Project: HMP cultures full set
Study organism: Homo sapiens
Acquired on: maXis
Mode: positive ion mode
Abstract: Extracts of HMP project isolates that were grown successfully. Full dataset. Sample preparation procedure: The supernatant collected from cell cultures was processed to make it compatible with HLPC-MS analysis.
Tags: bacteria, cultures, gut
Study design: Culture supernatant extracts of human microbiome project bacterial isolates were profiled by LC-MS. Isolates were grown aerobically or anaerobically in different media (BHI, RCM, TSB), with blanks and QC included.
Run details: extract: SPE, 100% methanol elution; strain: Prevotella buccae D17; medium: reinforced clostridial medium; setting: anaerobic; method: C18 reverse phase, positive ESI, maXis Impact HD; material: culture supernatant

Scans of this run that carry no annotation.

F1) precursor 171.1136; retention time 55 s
171.1142 [999]; 126.0891 [123]; 114.0907 [116]; 84.9595 [71]; 100.0724 [71]; 97.0647 [69]; 143.1170 [64]; 86.0927 [62]; 128.0690 [59]; 75.0573 [57]; 114.0413 [54]; 117.9569 [54]; 130.0095 [54]; 154.0049 [54]; 98.0977 [52]; 108.0852 [52]; 115.0565 [52]; 87.0569 [47]; 88.9521 [39]; 154.9777 [39]; 86.1080 [34]; 147.0544 [34]

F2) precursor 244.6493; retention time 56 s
197.0941 [999]; 141.0668 [125]; 84.0806 [102]; 226.1527 [87]; 198.0933 [79]; 181.1380 [74]; 86.0949 [58]; 164.0326 [56]; 217.1325 [53]; 132.0124 [42]; 172.1140 [41]; 207.0656 [41]; 120.0844 [39]; 123.0916 [39]; 169.0695 [38]; 188.1395 [38]; 200.7613 [37]; 201.0950 [37]; 237.7729 [37]; 182.1398 [36]; 243.1378 [36]; 121.0686 [35]; 101.0704 [33]; 193.0647 [33]; 221.1361 [33]; 111.0563 [32]; 157.1031 [32]; 232.1405 [31]

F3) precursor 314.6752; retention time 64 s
86.0975 [999]; 114.0687 [786]; 129.1006 [657]; 230.1241 [509]; 84.0441 [472]; 143.1193 [472]; 120.0837 [462]; 98.0602 [453]; 162.1060 [435]; 255.1020 [416]; 217.1286 [398]; 273.1519 [398]; 299.1587 [389]; 140.0723 [370]; 149.0654 [351]; 233.0948 [351]; 235.0877 [351]; 104.0486 [342]; 130.0612 [342]; 155.0804 [324]; 215.1386 [324]; 218.0536 [314]; 112.1143 [305]; 128.1064 [305]; 217.0524 [305]; 306.0272 [305]; 172.0815 [296]; 175.1233 [296]

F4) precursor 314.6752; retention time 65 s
143.1201 [999]; 177.1032 [899]; 84.0796 [777]; 86.0983 [688]; 114.0685 [599]; 129.1051 [555]; 120.0787 [544]; 175.1183 [522]; 230.1232 [522]; 112.0863 [511]; 211.1428 [511]; 197.1248 [455]; 298.1506 [455]; 170.0097 [422]; 141.0736 [411]; 201.1328 [411]; 261.1284 [411]; 202.9640 [400]; 203.1288 [389]; 112.0480 [377]; 83.0628 [366]; 100.0767 [366]; 188.0718 [366]; 85.0906 [355]; 136.0757 [355]; 233.0317 [344]; 109.0771 [333]; 110.0679 [333]

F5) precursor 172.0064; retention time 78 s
172.0083 [999]; 111.9851 [234]; 87.1035 [122]; 127.0383 [112]; 126.0842 [105]; 149.0213 [105]; 153.9935 [105]; 130.0140 [92]; 103.0194 [86]; 86.0892 [79]; 129.9984 [79]; 169.0279 [76]; 84.9591 [73]; 105.0673 [63]; 160.0299 [59]; 128.9500 [46]

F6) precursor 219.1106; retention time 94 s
219.1116 [999]; 206.0770 [133]; 120.0812 [119]; 186.0243 [108]; 110.0705 [100]; 201.1017 [93]; 176.0357 [79]; 84.9609 [77]; 136.0791 [76]; 200.1278 [69]; 86.0952 [68]; 132.0786 [66]; 107.0510 [64]; 197.1310 [64]; 188.0456 [60]; 195.0935 [60]; 128.9836 [56]; 84.0824 [54]; 170.0584 [50]; 127.0410 [49]; 176.0733 [47]; 160.0953 [43]; 192.1070 [40]; 138.9537 [39]; 136.0264 [37]; 173.1213 [36]; 175.1372 [36]; 205.0674 [36]

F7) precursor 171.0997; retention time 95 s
171.0999 [999]; 84.9588 [159]; 142.9844 [91]; 86.0987 [82]; 126.0923 [62]; 102.9697 [59]; 146.9637 [54]; 148.0172 [51]; 167.0212 [40]

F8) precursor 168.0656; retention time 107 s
126.0532 [999]; 168.0676 [766]; 98.0603 [261]; 102.9614 [211]; 84.9586 [205]; 125.9836 [121]; 139.1240 [121]; 111.0459 [87]; 124.0875 [87]; 148.0331 [84]; 151.1199 [81]; 127.0592 [78]; 143.9972 [78]; 129.0134 [74]; 88.0234 [71]; 141.0973 [71]; 123.0910 [68]; 140.1266 [62]; 84.0459 [50]; 161.9947 [43]

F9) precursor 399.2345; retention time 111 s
399.2377 [999]; 209.0907 [130]; 347.1158 [118]; 286.1537 [114]; 112.0873 [94]; 284.1462 [90]; 211.1468 [79]; 129.0673 [70]; 213.1240 [70]; 181.0950 [65]; 306.1509 [65]; 86.0988 [57]; 84.9611 [55]; 251.1135 [55]; 110.0711 [54]; 183.1568 [54]; 355.1935 [53]; 140.0837 [52]; 116.0680 [50]; 84.0781 [47]; 84.0442 [46]; 167.9869 [44]; 115.0953 [42]; 227.1364 [42]; 185.1102 [40]; 271.1765 [40]; 144.0834 [39]; 209.1185 [39]

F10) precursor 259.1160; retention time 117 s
259.1143 [999]; 84.0827 [465]; 128.0646 [184]; 130.0875 [178]; 160.0955 [178]; 230.1560 [163]; 170.0600 [130]; 159.0931 [119]; 168.1347 [113]; 226.1751 [113]; 147.1129 [107]; 185.1053 [98]; 129.0638 [95]; 237.1285 [95]; 229.1424 [92]; 120.0820 [89]; 213.1576 [89]; 156.0763 [83]; 232.0517 [83]; 196.0840 [80]; 113.9674 [77]; 124.0868 [77]; 180.0146 [77]; 229.1211 [77]; 240.0888 [74]; 157.0888 [71]; 148.9682 [68]; 211.1181 [68]

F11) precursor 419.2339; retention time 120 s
187.1091 [999]; 86.0977 [689]; 244.1287 [680]; 127.0861 [446]; 136.0760 [389]; 155.0796 [370]; 197.1040 [342]; 157.0959 [333]; 110.0708 [305]; 417.2444 [291]; 386.7066 [267]; 172.1067 [253]; 245.0966 [253]; 227.1365 [239]; 360.7017 [225]; 226.1250 [220]; 260.0979 [197]; 320.1321 [188]; 138.0959 [183]; 148.0786 [183]; 185.1051 [174]; 362.6908 [174]; 214.1286 [169]; 384.1884 [164]; 392.8843 [164]; 229.1540 [160]; 404.6973 [155]; 264.0862 [150]

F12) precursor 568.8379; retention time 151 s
230.1142 [999]; 226.1192 [164]; 231.1168 [119]; 213.0876 [74]; 129.1026 [72]; 339.2035 [54]; 198.1239 [52]; 468.2466 [45]; 86.0970 [44]; 115.0871 [36]; 133.0611 [31]

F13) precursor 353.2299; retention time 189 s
353.2298 [999]; 351.2230 [127]; 229.0544 [96]; 196.1325 [85]; 210.1414 [85]; 351.1974 [83]; 341.6523 [66]; 166.0856 [58]; 251.1237 [58]; 245.1540 [57]; 194.0467 [55]; 241.1493 [53]; 151.1217 [52]; 129.0658 [49]; 159.1088 [49]; 275.0628 [49]; 173.0745 [46]; 303.0623 [46]; 128.0715 [44]; 200.0169 [44]; 327.1152 [44]; 86.0968 [42]; 97.1006 [42]; 123.0721 [42]; 125.0967 [42]; 265.0413 [42]; 317.2113 [42]; 183.1173 [41]

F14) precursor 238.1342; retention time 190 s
238.1326 [999]; 121.0773 [368]; 130.0698 [84]; 205.0798 [63]; 180.9823 [62]; 191.1527 [51]; 133.0750 [47]; 182.0815 [47]; 147.0257 [45]; 121.0521 [42]; 120.0435 [41]; 144.0830 [41]; 221.1707 [41]; 212.1182 [38]; 222.1067 [38]; 207.0249 [36]; 218.0980 [36]; 105.0622 [33]; 145.0741 [33]; 122.0767 [30]; 188.9226 [30]; 94.0643 [29]; 136.0998 [29]; 170.0409 [29]; 163.1038 [26]; 199.0960 [26]; 180.0807 [23]; 184.0741 [21]

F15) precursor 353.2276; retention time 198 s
353.2297 [999]; 84.0813 [184]; 351.1704 [117]; 347.9560 [102]; 87.0455 [99]; 348.1102 [99]; 351.2148 [93]; 165.0588 [87]; 201.0559 [87]; 242.1004 [87]; 283.1308 [87]; 289.1042 [87]; 198.1285 [84]; 235.0907 [84]; 268.1661 [84]; 351.0546 [84]; 251.0817 [73]; 252.1214 [73]; 260.1495 [73]; 178.0333 [70]; 261.1462 [70]; 152.0521 [67]; 252.0955 [67]; 95.0883 [64]; 123.0942 [64]; 162.9946 [64]; 222.0569 [64]; 224.0749 [64]

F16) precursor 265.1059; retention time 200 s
265.1049 [999]; 260.1216 [175]; 226.0461 [158]; 210.1224 [112]; 187.0224 [105]; 80.0431 [96]; 219.0905 [96]; 223.0796 [92]; 161.1170 [89]; 250.1208 [89]; 247.1833 [86]; 110.9674 [82]; 243.0124 [82]; 259.1300 [82]; 155.0970 [79]; 164.1021 [79]; 237.1002 [76]; 101.0964 [73]; 190.0287 [73]; 166.9814 [69]; 197.1333 [69]; 158.1531 [66]; 207.1329 [59]; 219.1490 [59]; 225.8381 [59]; 166.0930 [56]; 229.0770 [56]; 263.1622 [56]

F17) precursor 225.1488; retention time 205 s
225.1499 [999]; 210.1317 [276]; 211.1272 [97]; 109.0643 [88]; 150.0963 [70]; 154.0659 [63]; 181.1022 [63]; 177.0938 [53]; 136.0503 [52]; 85.0618 [50]; 97.0658 [50]; 132.9552 [48]; 141.9609 [48]; 95.0889 [46]; 205.0376 [44]; 207.0723 [40]; 97.9616 [39]; 158.9948 [37]; 164.9855 [35]; 149.0972 [33]; 212.0083 [33]; 159.9672 [31]; 168.0789 [31]; 195.1055 [29]; 149.0615 [28]

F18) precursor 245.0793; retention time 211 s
245.0807 [999]; 120.0830 [115]; 127.0482 [80]; 141.1231 [80]; 158.0229 [80]; 173.0135 [75]; 144.0911 [73]; 86.0959 [68]; 228.2274 [68]; 193.0659 [65]; 153.0873 [63]; 226.1754 [53]; 153.0681 [50]; 204.1445 [48]; 172.1158 [43]; 218.1397 [43]; 216.0931 [38]

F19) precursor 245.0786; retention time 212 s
245.0795 [999]; 143.0780 [91]; 120.0925 [84]; 188.0740 [82]; 91.0561 [79]; 211.0538 [79]; 235.0398 [79]; 120.0797 [74]; 154.0560 [72]; 154.0698 [72]; 197.1279 [72]; 243.0549 [62]; 149.0181 [60]; 159.0458 [58]; 211.1359 [58]; 156.0736 [55]; 86.0951 [53]; 163.0108 [53]; 98.0595 [50]; 213.1074 [43]; 240.8293 [31]; 128.0632 [26]

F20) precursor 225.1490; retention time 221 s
225.1507 [999]; 122.9724 [124]; 158.0663 [117]; 149.0846 [92]; 180.9518 [92]; 119.0869 [86]; 167.0725 [86]; 91.0547 [73]; 124.1099 [73]; 135.1127 [70]; 123.0368 [67]; 145.0061 [67]; 126.0910 [60]; 164.9700 [60]; 118.9154 [57]; 164.1194 [57]; 189.1654 [54]; 136.9310 [51]; 153.0928 [41]

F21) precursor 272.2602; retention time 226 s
272.2600 [999]; 254.2514 [215]; 242.2438 [77]; 233.1246 [53]; 110.1044 [50]; 237.1850 [49]; 255.2471 [46]; 226.9813 [42]; 86.0604 [40]; 259.1267 [40]; 211.1666 [38]; 130.0619 [36]; 153.1295 [36]; 212.2352 [36]; 255.2295 [36]; 255.2962 [36]; 102.0533 [34]; 136.9347 [34]; 249.0255 [34]; 112.1206 [33]; 211.1994 [30]; 213.0678 [30]; 134.0631 [29]; 149.1349 [28]; 225.0448 [28]; 244.9497 [26]; 237.1145 [23]; 255.1671 [23]

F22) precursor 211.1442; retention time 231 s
211.1469 [999]; 86.0948 [270]; 183.1495 [197]; 98.0567 [93]; 116.9430 [84]; 114.1036 [82]; 127.0827 [82]; 138.1265 [75]; 109.0962 [69]; 168.9579 [62]; 84.9630 [58]; 114.0889 [55]; 137.0677 [53]; 195.1431 [53]; 209.1311 [53]; 121.0647 [51]; 125.0719 [51]; 154.0707 [51]; 167.1514 [49]; 161.0548 [44]; 177.0813 [44]; 84.0433 [38]; 197.1326 [35]

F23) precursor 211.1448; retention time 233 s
211.1454 [999]; 98.0610 [176]; 86.0967 [134]; 154.0711 [105]; 153.0645 [74]; 167.1527 [59]; 151.0398 [55]; 99.0674 [54]; 130.9826 [48]; 194.1268 [45]; 162.0005 [43]; 185.0127 [39]; 155.1520 [37]; 187.0722 [37]; 193.9310 [34]; 204.9994 [32]; 167.0250 [31]; 192.0680 [20]

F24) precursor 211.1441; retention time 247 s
211.1454 [999]; 86.0964 [161]; 183.1468 [125]; 131.0012 [51]; 150.9982 [51]; 154.0677 [49]; 90.8972 [47]; 183.1277 [47]; 170.1812 [44]; 195.0894 [42]; 153.0675 [40]; 114.0886 [38]; 138.1214 [38]; 176.0304 [38]; 125.0673 [36]; 192.0736 [36]; 87.9531 [33]; 167.0208 [33]

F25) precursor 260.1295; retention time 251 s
154.9413 [999]; 172.9544 [957]; 190.9636 [598]; 136.9308 [383]; 228.9786 [320]; 118.9201 [289]; 154.9218 [200]; 143.0809 [134]; 197.9847 [130]; 100.9718 [116]; 217.9992 [95]; 194.9746 [91]; 246.9911 [88]; 140.9262 [81]; 179.9802 [81]; 180.9583 [77]; 215.9933 [77]; 176.9450 [74]; 199.9843 [70]; 102.9228 [67]; 225.1823 [67]; 192.0204 [60]; 170.0660 [49]

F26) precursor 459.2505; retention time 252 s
419.2136 [999]; 299.2617 [723]; 164.0080 [720]; 120.9661 [300]; 420.2303 [285]; 182.0212 [249]; 95.0873 [169]; 225.2150 [119]; 453.1895 [119]; 364.6663 [104]; 322.2991 [92]; 358.6523 [92]; 209.9848 [89]; 177.1613 [86]; 220.9959 [86]; 321.2404 [86]; 346.9557 [86]; 435.1915 [83]; 300.2476 [80]; 298.9164 [77]; 118.9155 [74]; 281.0722 [74]; 291.0836 [74]; 339.0135 [74]; 246.9169 [71]; 252.9180 [71]; 154.9397 [68]; 161.9658 [68]

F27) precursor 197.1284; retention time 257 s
197.1322 [999]; 169.1348 [175]; 110.1052 [94]; 183.0981 [89]; 154.0764 [86]; 146.0396 [81]; 182.9957 [70]; 170.1297 [65]; 141.1394 [59]; 157.9905 [59]; 155.0394 [57]; 168.0705 [51]; 155.1301 [48]; 174.9716 [43]; 100.0742 [40]; 116.9709 [40]; 186.0859 [35]

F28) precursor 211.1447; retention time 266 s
211.1456 [999]; 86.0971 [203]; 98.0613 [134]; 183.1461 [80]; 118.0043 [30]; 143.0896 [29]; 183.1193 [29]; 83.0822 [27]; 138.1024 [27]; 149.9473 [26]; 149.0891 [24]; 177.1769 [23]; 136.1270 [21]; 197.0883 [20]; 116.9809 [19]; 154.0709 [18]; 181.1086 [17]; 131.9259 [16]

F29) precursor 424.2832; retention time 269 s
424.2856 [999]; 252.2697 [479]; 253.2687 [299]; 270.2770 [235]; 406.2730 [141]; 155.0104 [125]; 358.9088 [105]; 333.6616 [102]; 323.0297 [89]; 197.1292 [86]; 337.1559 [80]; 350.2477 [80]; 142.9394 [77]; 187.1023 [77]; 403.1155 [77]; 238.1368 [69]; 405.2882 [66]; 222.8898 [64]; 235.9706 [64]; 198.0546 [61]; 231.0300 [61]; 375.0650 [61]; 385.2234 [58]; 171.0493 [55]; 321.0279 [55]; 333.0717 [55]; 212.9126 [53]; 407.2293 [53]

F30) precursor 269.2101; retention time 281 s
269.2127 [999]; 231.1553 [180]; 133.0557 [170]; 202.0641 [145]; 252.9567 [140]; 94.0803 [130]; 88.0409 [120]; 129.1077 [110]; 245.1232 [105]; 247.1029 [105]; 153.0649 [90]; 169.0890 [90]; 211.0342 [90]; 222.8473 [90]; 143.1229 [85]

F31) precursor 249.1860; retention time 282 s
249.1877 [999]; 227.0583 [115]; 222.1609 [106]; 193.1080 [93]; 205.0962 [88]; 165.0227 [80]; 231.1448 [80]; 225.0386 [53]

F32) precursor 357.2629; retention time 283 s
357.2623 [999]; 90.9778 [123]; 355.2507 [120]; 355.1857 [117]; 319.0977 [102]; 84.9597 [78]; 243.0466 [72]; 111.1144 [69]; 190.1157 [66]; 246.8818 [66]; 332.1917 [66]; 353.7614 [57]; 326.9979 [54]; 269.0388 [45]; 311.0685 [39]

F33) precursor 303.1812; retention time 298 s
303.1819 [999]; 221.1001 [194]; 237.0959 [151]; 137.0048 [122]; 171.0141 [121]; 153.0034 [69]; 285.1722 [65]; 286.1761 [54]; 261.0737 [52]; 121.0179 [51]; 219.0782 [49]; 274.8931 [44]; 206.0547 [40]; 261.0487 [33]; 281.1453 [32]; 284.2840 [32]; 140.0214 [30]; 137.1356 [27]; 245.0109 [27]; 276.2059 [27]; 156.1253 [26]; 234.0706 [26]; 246.0723 [26]; 175.0770 [25]; 182.0679 [25]; 219.0177 [25]; 155.0064 [24]; 156.9972 [24]

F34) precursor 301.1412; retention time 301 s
301.1436 [999]; 243.0129 [150]; 183.0096 [144]; 213.9244 [95]; 215.1834 [95]; 81.0747 [91]; 234.8238 [88]; 97.1034 [85]; 197.0454 [85]; 278.0768 [85]; 83.0576 [78]; 277.1105 [75]; 116.0360 [69]; 137.0067 [69]; 206.9742 [65]; 212.9759 [65]; 182.9577 [59]; 197.1587 [59]; 205.1231 [59]; 266.0145 [59]; 209.0152 [55]; 214.0327 [55]; 270.2809 [55]; 234.9593 [36]

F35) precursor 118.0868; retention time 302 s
118.0879 [999]; 115.0127 [138]; 77.9987 [125]

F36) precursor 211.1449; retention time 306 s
211.1454 [999]; 86.0971 [245]; 183.1525 [230]; 154.0734 [203]; 114.0915 [156]; 139.0851 [121]; 205.0377 [121]; 203.0833 [94]; 98.0594 [88]; 199.0988 [82]; 166.1199 [74]; 95.0726 [65]; 166.0844 [62]; 107.0475 [47]; 149.0118 [47]

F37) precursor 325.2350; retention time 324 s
325.2380 [999]; 293.6824 [137]; 79.0436 [133]; 90.0523 [133]; 195.0279 [120]; 300.9192 [120]; 314.0213 [104]; 226.0252 [95]; 263.2037 [95]; 303.1536 [91]; 111.1154 [87]; 119.0498 [87]; 98.0545 [83]; 151.0706 [83]; 225.0493 [75]; 245.2219 [75]; 74.9314 [70]; 279.0296 [70]; 319.0721 [70]; 198.9686 [66]; 285.1147 [58]; 304.9964 [54]; 321.0834 [54]; 236.9975 [50]; 323.1519 [50]

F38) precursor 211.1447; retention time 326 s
211.1460 [999]; 114.0924 [170]; 98.0620 [89]; 149.9320 [73]; 98.0478 [69]; 154.0707 [69]; 86.0953 [46]; 90.9013 [42]; 96.0408 [42]; 129.9331 [42]; 139.1360 [42]; 168.1132 [42]; 168.1372 [37]; 188.0236 [37]

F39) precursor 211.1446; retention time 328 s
211.1414 [999]; 196.1211 [102]; 166.1270 [89]; 87.1001 [79]; 118.0279 [79]; 154.0829 [71]; 185.1664 [71]; 98.0547 [68]; 183.1457 [66]; 138.1268 [63]; 153.0635 [63]; 164.1161 [63]; 131.0020 [52]; 209.1320 [45]; 125.9874 [42]; 149.0048 [42]; 155.9710 [42]; 149.9365 [39]

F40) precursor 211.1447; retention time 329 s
211.1457 [999]; 86.0963 [131]; 138.1231 [126]; 114.0899 [84]; 156.1585 [77]; 183.1434 [72]; 84.9603 [64]; 99.0204 [64]; 155.1544 [57]; 123.1088 [55]; 82.9814 [50]; 99.0642 [50]; 98.0616 [45]; 185.1622 [42]; 143.9984 [37]

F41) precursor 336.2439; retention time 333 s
224.1361 [999]; 112.0286 [591]; 336.2450 [417]; 223.0462 [181]; 299.2592 [173]; 317.1982 [164]; 121.0342 [141]; 299.1885 [119]; 149.0118 [99]; 93.0174 [80]; 151.0922 [69]; 225.0500 [49]; 111.0181 [45]; 167.0381 [44]; 84.0155 [41]; 100.9866 [41]; 205.1261 [41]; 111.1160 [38]; 137.1263 [38]; 207.2076 [38]; 298.2646 [38]; 95.0883 [37]; 281.1668 [37]; 319.2072 [37]; 85.0996 [36]; 185.0331 [36]; 225.1988 [36]; 317.2380 [36]

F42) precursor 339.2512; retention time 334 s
339.2488 [999]; 112.0356 [78]; 317.2031 [72]; 240.0287 [68]; 337.2486 [62]; 301.0503 [57]; 147.0398 [52]; 319.2977 [49]; 84.0826 [42]; 86.1053 [42]; 230.0783 [41]; 146.8748 [39]; 267.2402 [37]; 299.1947 [37]; 301.2538 [37]; 122.0361 [33]; 337.2055 [33]; 180.0169 [31]; 335.8089 [31]; 337.1101 [31]; 321.1970 [29]; 102.9629 [26]; 149.0068 [26]; 134.9969 [23]; 337.7383 [18]

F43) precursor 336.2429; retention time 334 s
224.1357 [999]; 336.2422 [739]; 317.2010 [528]; 112.0299 [404]; 121.0331 [240]; 223.0515 [211]; 299.1915 [190]; 299.2605 [160]; 149.0198 [103]; 167.0248 [98]; 131.0006 [85]; 109.1052 [80]; 93.0005 [77]; 225.1225 [77]; 279.8495 [75]; 225.1417 [72]; 300.9328 [64]; 111.1160 [59]; 112.1219 [59]; 211.1454 [57]; 323.1912 [54]; 158.0708 [51]; 318.2444 [51]; 334.1458 [49]; 125.1329 [46]; 221.1093 [41]

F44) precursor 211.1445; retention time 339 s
211.1462 [999]; 183.1481 [225]; 86.0969 [144]; 149.0091 [144]; 154.0681 [132]; 84.9578 [96]; 98.0506 [93]; 127.0883 [90]; 153.0655 [66]; 166.1255 [63]; 195.0623 [60]

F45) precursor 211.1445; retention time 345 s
211.1454 [999]; 154.0719 [241]; 127.0877 [112]; 183.1683 [112]; 138.1320 [109]; 86.0948 [90]; 173.0331 [62]; 131.0896 [56]; 95.0842 [31]

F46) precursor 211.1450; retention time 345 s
211.1463 [999]; 154.0744 [267]; 140.1354 [122]; 86.0968 [84]; 98.0596 [69]; 99.0633 [61]; 114.0900 [58]; 153.0894 [51]; 195.0914 [51]; 183.1357 [43]

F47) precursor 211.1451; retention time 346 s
211.1459 [999]; 114.0938 [177]; 138.1341 [162]; 103.0819 [140]; 86.0973 [129]; 140.1456 [114]; 97.9894 [103]; 168.1405 [103]; 84.9587 [100]; 183.1251 [85]; 87.1006 [74]; 125.9813 [74]; 154.0684 [74]

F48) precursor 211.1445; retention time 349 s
211.1471 [999]; 98.0600 [148]; 86.0979 [135]; 138.1352 [124]; 84.0444 [92]; 187.0949 [79]; 183.1480 [63]; 138.1165 [53]; 114.0935 [50]; 194.1128 [50]; 154.0179 [48]; 207.0526 [45]

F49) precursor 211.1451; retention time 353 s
211.1455 [999]; 86.1025 [210]; 154.0764 [131]; 136.1015 [121]; 164.1114 [110]; 131.0045 [103]; 114.0879 [96]; 140.0704 [93]; 121.1039 [90]; 162.1248 [90]; 163.9831 [79]; 125.1130 [72]; 84.9612 [65]; 183.1514 [62]; 140.1445 [59]; 166.1258 [55]

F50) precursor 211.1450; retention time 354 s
211.1464 [999]; 86.0977 [209]; 98.0595 [138]; 114.0907 [132]; 166.1229 [98]; 118.9426 [89]; 176.0055 [68]; 155.1630 [61]

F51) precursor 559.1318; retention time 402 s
559.1304 [999]; 75.0373 [127]; 223.0664 [127]; 300.0583 [124]; 495.1889 [124]; 245.1106 [99]; 166.9859 [95]; 442.2739 [95]; 164.0600 [92]; 373.0945 [81]; 310.0750 [78]; 319.0596 [78]; 415.1253 [78]; 470.0978 [78]; 479.9596 [74]; 498.9678 [74]; 99.0658 [71]; 227.0408 [67]; 273.0734 [67]; 555.9716 [67]; 345.1818 [64]; 350.2001 [64]; 399.7240 [64]; 329.1043 [60]; 357.0652 [53]; 361.6964 [46]; 450.1790 [46]; 459.0691 [46]
